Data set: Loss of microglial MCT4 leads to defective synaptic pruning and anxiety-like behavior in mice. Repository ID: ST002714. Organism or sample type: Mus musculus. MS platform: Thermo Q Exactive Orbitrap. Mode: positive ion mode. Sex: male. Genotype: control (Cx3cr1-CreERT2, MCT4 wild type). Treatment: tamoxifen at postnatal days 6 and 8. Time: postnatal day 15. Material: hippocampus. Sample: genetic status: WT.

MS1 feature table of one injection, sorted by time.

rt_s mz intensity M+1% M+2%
156 104.107 8.5e4 - -
156 83.058 2.0e4 - -
156 228.233 7.8e3 - -
156 720.553 3.9e3 - -
156 115.070 3.1e3 - -
157 283.264 2.6e3 - -
157 381.316 4.7e3 - -
157 172.957 3.1e3 - -
158 223.989 4.2e4 - -
158 300.290 2.5e4 - -
158 256.264 2.2e4 - -
158 789.620 1.9e4 - -
158 828.553 8.2e3 - -
158 805.558 7.9e3 - -
158 85.393 6.0e3 - -
158 89.729 6.0e3 - -
158 679.511 4.6e3 - -
158 432.764 4.5e3 - -
158 530.325 4.5e3 - -
158 428.771 3.9e3 - -
158 326.379 3.3e3 - -
158 84.066 3.2e3 - -
158 152.047 2.9e3 - -
158 836.545 2.9e3 - -
158 333.301 2.7e3 - -
158 85.169 2.5e3 - -
158 172.976 2.5e3 - -
158 81.393 2.5e3 - -
158 350.327 2.3e3 - -
158 268.264 7.5e4 - -
159 502.293 9.6e4 28 5
159 84.058 2.0e4 - -
159 81.729 2.5e3 - -
160 69.045 6.3e4 - -
160 114.066 6.1e4 - -
160 76.039 2.5e4 - -
160 85.505 2.5e3 - -
161 74.071 4.6e4 - -
161 326.306 1.2e4 - -
161 420.764 2.5e3 - -
161 84.945 2.4e3 - -
161 556.304 3.9e3 - -
161 92.508 2.6e3 - -
162 144.988 4.6e3 - -
162 85.169 4.6e3 - -
162 452.278 3.6e3 - -
162 771.567 3.4e3 - -
162 743.539 2.5e3 - -
163 86.097 1.6e4 - -
163 737.580 5.2e3 - -
163 880.513 3.3e3 - -
163 211.132 3.1e3 - -
164 144.982 4.7e5 - -
164 496.340 3.0e5 25 4
164 768.555 1.3e5 47 14
164 784.586 4.8e4 - -
164 763.596 2.8e4 - -
164 84.619 2.5e4 - -
164 84.057 2.3e4 - -
164 730.539 2.2e4 46 -
164 836.616 2.2e4 - -
164 838.632 1.5e4 55 -
164 747.610 8.3e3 27 -
164 466.330 7.0e3 - -
164 106.951 6.2e3 - -
164 87.399 5.9e3 - -
164 85.393 5.9e3 - -
164 89.729 5.5e3 - -
164 528.310 4.1e3 - -
164 814.628 3.9e3 - -
164 411.740 3.7e3 - -
164 794.606 3.6e3 - -
164 594.377 3.3e3 - -
164 87.510 2.9e3 - -
164 780.589 2.9e3 - -
164 85.505 2.8e3 - -
164 125.000 2.6e3 - -
164 134.045 2.4e3 - -
164 87.174 2.4e3 - -
164 760.493 2.3e3 - -
164 776.560 3.0e4 - -
164 729.591 2.6e4 - -
164 564.536 2.5e4 47 -
164 835.605 2.5e4 - -
164 731.607 2.0e4 43 -
164 742.532 8.5e3 - -
164 110.522 8.3e3 - -
164 89.507 7.9e3 - -
164 518.322 6.4e3 - -
164 90.177 6.1e3 - -
164 719.542 6.0e3 - -
164 369.352 5.4e3 - -
164 534.296 5.0e3 - -
164 622.409 4.5e3 36 -
164 831.573 4.4e3 - -
164 81.729 3.8e3 - -
164 546.525 3.5e3 - -
164 184.069 3.4e3 - -
164 866.528 2.9e3 - -
164 296.147 2.7e3 - -
165 74.071 3.5e4 - -
165 840.555 2.3e4 57 21
165 778.572 8.2e3 - -
165 84.945 5.6e3 - -
165 97.076 4.2e3 - -
165 101.075 3.7e3 - -
165 410.733 3.0e3 - -
165 101.068 2.9e3 - -
165 761.518 2.8e3 - -
165 789.524 2.8e3 - -
165 409.725 2.3e3 - -
165 342.337 4.2e3 - -
166 144.982 4.7e5 - -
166 766.539 1.5e5 48 -
166 104.107 1.0e5 5 -
166 740.523 5.8e4 - -
166 834.601 4.8e4 - -
166 338.342 1.1e4 35 -
166 184.074 9.3e3 - -
166 415.321 8.7e3 - -
166 356.353 6.6e3 - -
166 84.731 5.5e3 - -
166 718.575 5.4e3 - -
166 764.596 5.1e3 - -
166 87.836 4.2e3 - -
166 796.582 3.5e3 - -
166 85.281 3.1e3 - -
166 85.057 3.1e3 - -
166 519.326 3.0e3 - -
166 174.938 2.9e3 - -
166 82.279 2.9e3 - -
166 819.573 2.8e3 - -
166 87.510 2.8e3 - -
166 795.609 2.7e3 - -
166 820.584 2.5e3 - -
166 566.542 2.4e3 - -
166 796.619 2.4e3 - -
166 233.079 2.8e3 - -
167 110.020 9.2e4 - -
167 138.058 3.2e3 - -
167 433.266 2.5e3 - -
168 256.264 2.0e5 16 -
168 297.290 1.6e4 - -
168 208.016 3.0e3 - -
169 764.524 1.7e5 - -
169 791.543 5.8e4 - -
169 741.527 3.0e4 - -
169 84.945 8.6e3 - -
169 81.617 8.3e3 - -
169 760.658 7.6e3 - -
169 760.643 6.6e3 - -
169 87.398 6.5e3 - -
169 87.836 5.8e3 - -
169 166.098 5.6e3 - -
169 217.105 5.2e3 - -
169 83.168 4.5e3 - -
169 85.057 4.0e3 - -
169 87.947 3.0e3 - -
169 85.281 3.0e3 - -
169 82.279 2.8e3 - -
169 87.174 2.6e3 - -
169 85.505 2.3e3 - -
169 265.253 6.0e4 18 -
169 76.039 2.1e4 - -
169 247.242 1.5e4 - -
169 70.568 1.1e4 - -
169 136.062 8.3e3 - -
169 89.507 5.7e3 - -
169 69.070 5.4e3 - -
169 736.492 4.4e3 69 -
169 72.044 3.5e3 - -
169 142.123 2.4e3 - -
169 882.601 2.3e3 - -
170 124.087 1.1e5 - -
170 118.065 2.4e3 - -
170 146.981 3.1e5 - -
170 170.097 2.5e5 - -
170 790.539 1.1e5 - -
170 765.527 8.2e4 - -
170 74.071 4.0e4 - -
170 610.185 3.4e4 56 41
170 777.563 1.4e4 - -
170 267.268 8.7e3 - -
170 754.538 7.2e3 - -
170 178.991 6.9e3 - -
170 87.836 5.6e3 - -
170 144.988 5.0e3 - -
170 631.114 4.8e3 - -
170 744.590 3.9e3 - -
170 478.293 3.8e3 - -
170 85.281 2.9e3 - -
170 719.578 2.9e3 - -
170 92.508 2.9e3 - -
170 772.585 2.8e3 - -
170 132.035 2.7e3 - -
170 478.837 2.5e3 - -
170 667.607 2.4e3 - -
170 85.505 2.3e3 - -
171 401.728 2.4e3 - -
171 87.947 2.3e3 - -
171 528.309 7.5e3 32 -
172 762.509 9.6e3 - -
172 144.976 5.5e3 - -
172 786.506 4.9e3 - -
172 90.177 4.3e3 - -
172 812.521 3.0e3 - -
172 81.729 3.0e3 - -
172 558.320 1.3e4 30 -
172 268.264 3.6e3 - -
172 771.514 2.6e3 - -
173 308.295 4.7e3 - -
173 354.337 3.3e3 - -
174 170.097 2.5e5 - -
174 124.087 8.7e4 - -
174 226.180 1.5e4 - -
174 584.474 1.1e4 - -
174 411.363 8.3e3 - -
174 83.168 6.4e3 - -
174 650.440 5.2e3 - -
174 90.177 4.7e3 - -
174 85.393 3.4e3 - -
174 153.139 8.1e4 - -
174 79.990 2.9e4 - -
174 84.057 1.6e4 - -
174 90.977 1.5e4 - -
174 106.951 8.4e3 - -
174 89.729 4.4e3 - -
174 284.295 3.8e3 - -
174 83.280 2.6e3 - -
175 383.331 2.4e4 29 -
175 540.447 1.3e4 - -
175 421.285 8.2e3 31 -
175 136.112 8.1e3 - -
175 381.316 6.8e3 - -
175 89.507 4.6e3 - -
175 132.035 2.4e3 - -
175 174.938 2.4e3 - -
175 86.097 2.2e4 - -
175 74.097 1.8e4 - -
175 156.042 3.6e3 - -
176 530.325 6.5e3 31 -
176 501.376 5.4e3 - -
176 479.395 3.9e3 - -
176 101.074 3.4e3 - -
176 118.123 2.8e3 - -
177 146.981 2.8e5 - -
177 369.352 2.6e5 27 4
177 84.064 6.8e4 - -
177 69.045 6.0e4 - -
177 270.279 5.5e4 14 -
177 836.523 1.2e4 55 -
177 391.342 6.9e3 - -
177 763.512 5.0e3 - -
177 856.584 4.9e3 - -
177 144.988 4.5e3 - -
177 89.507 3.7e3 - -
177 410.848 3.2e3 - -
177 83.280 2.4e3 - -
177 798.542 2.7e4 51 -
177 228.196 2.6e4 - -
177 244.191 1.7e4 - -
177 226.180 1.1e4 - -
177 272.258 5.7e3 - -
177 173.133 4.0e3 - -
177 284.332 2.9e3 - -
177 175.148 2.7e3 - -
177 870.542 2.6e3 - -
177 85.393 2.5e3 - -
178 347.316 4.3e3 - -
178 855.573 2.7e3 - -
179 341.248 4.8e3 - -
179 105.042 2.9e5 - -
179 79.990 4.1e4 - -
179 84.057 1.6e4 - -
179 152.022 1.3e4 - -
179 342.337 6.7e3 - -
179 190.912 6.5e3 - -
179 206.886 5.7e3 - -
179 136.048 4.3e3 - -
180 110.020 5.0e4 - -
180 140.082 4.6e4 - -
180 179.093 2.5e4 - -
180 274.274 2.1e4 - -
180 777.563 1.4e4 - -
180 729.591 1.3e4 - -
180 210.128 1.3e4 - -
180 704.523 1.1e4 - -
180 334.311 8.1e3 - -
180 187.127 7.9e3 - -
180 120.056 7.2e3 - -
180 148.087 6.9e3 - -
180 856.584 6.1e3 - -
180 87.399 5.1e3 - -
180 550.629 4.9e3 - -
180 290.269 4.8e3 - -
180 426.823 4.6e3 - -
180 90.177 4.3e3 - -
180 110.522 4.1e3 - -
180 298.347 3.8e3 - -
180 335.241 3.3e3 - -
180 92.508 2.7e3 - -
180 872.557 2.7e3 - -
180 125.084 2.6e3 - -
180 880.514 2.4e3 - -
180 464.316 6.1e3 24 -
180 256.264 4.4e3 - -
180 174.938 2.8e3 - -
180 265.159 2.6e3 - -
180 347.241 2.4e3 - -
181 290.847 5.7e3 - -
181 108.081 5.3e3 - -
181 510.784 2.6e3 - -
181 146.981 4.1e5 - -
181 748.529 1.4e5 47 -
181 366.374 1.4e5 26 3
181 153.139 1.0e5 - -
181 74.071 8.9e4 - -
181 284.295 8.5e4 18 -
181 774.544 6.5e4 55 -
181 84.508 4.2e4 - -
181 798.542 3.6e4 44 21
181 103.955 3.0e4 - -
181 763.596 1.7e4 - -
181 780.554 1.6e4 - -
181 270.279 1.5e4 - -
181 772.528 1.5e4 49 -
181 83.058 1.5e4 - -
181 789.620 1.4e4 - -
181 844.526 1.2e4 44 -
181 762.509 1.2e4 - -
181 137.046 1.1e4 - -
181 526.293 1.0e4 - -
181 848.558 1.0e4 - -
181 744.555 7.6e3 - -
181 731.543 7.1e3 - -
181 824.557 6.4e3 32 -
181 718.539 5.7e3 - -
181 375.215 5.6e3 - -
181 184.074 4.8e3 - -
181 89.729 4.8e3 - -
181 730.594 4.7e3 - -
181 172.153 4.4e3 - -
181 84.731 3.9e3 - -
181 354.319 3.8e3 - -
181 147.978 3.8e3 - -
181 275.278 3.6e3 - -
181 132.048 3.5e3 - -
181 86.059 3.2e3 - -
181 87.836 3.1e3 - -
181 494.809 3.0e3 - -
181 252.175 2.7e3 - -
181 183.010 2.5e3 - -
181 81.729 2.5e3 - -
182 384.348 2.3e4 27 -
182 338.342 1.9e4 23 -
182 754.538 9.3e3 - -
182 301.285 8.8e3 - -
182 358.217 4.5e3 - -
182 406.330 3.9e3 - -
182 716.524 2.7e3 - -
183 81.045 1.1e5 - -
183 100.063 7.3e4 5 -
183 85.040 7.3e4 - -
183 69.045 5.7e4 - -
183 140.082 5.7e4 - -
183 99.055 4.3e4 - -
183 84.044 3.7e4 - -
183 296.295 1.5e4 - -
183 95.060 1.3e4 - -
183 71.061 1.1e4 - -
183 98.071 7.7e3 - -
183 117.066 6.2e3 - -
183 328.321 6.9e3 - -
183 83.057 5.3e3 - -
183 381.316 5.2e3 - -
184 101.071 5.5e5 - -
184 89.507 4.5e3 - -
184 89.729 3.3e3 - -
184 84.945 2.6e3 - -
185 663.454 8.0e3 - -
185 84.731 3.1e3 - -
185 104.107 1.4e5 5 -
185 74.071 7.3e4 - -
185 86.097 3.1e4 - -
185 310.311 9.4e3 - -
185 173.079 6.3e3 - -
185 176.056 3.7e3 - -
185 184.112 3.6e3 - -
186 397.311 2.3e3 - -
186 399.326 6.2e3 - -
187 81.988 4.5e3 - -
187 130.050 2.3e3 - -
187 84.045 6.4e4 - -
187 110.020 6.3e4 - -
187 102.066 1.2e4 - -
187 130.534 1.2e4 - -
187 110.522 5.7e3 - -
187 140.011 5.4e3 - -
187 116.071 3.1e3 - -
187 102.034 2.8e3 - -
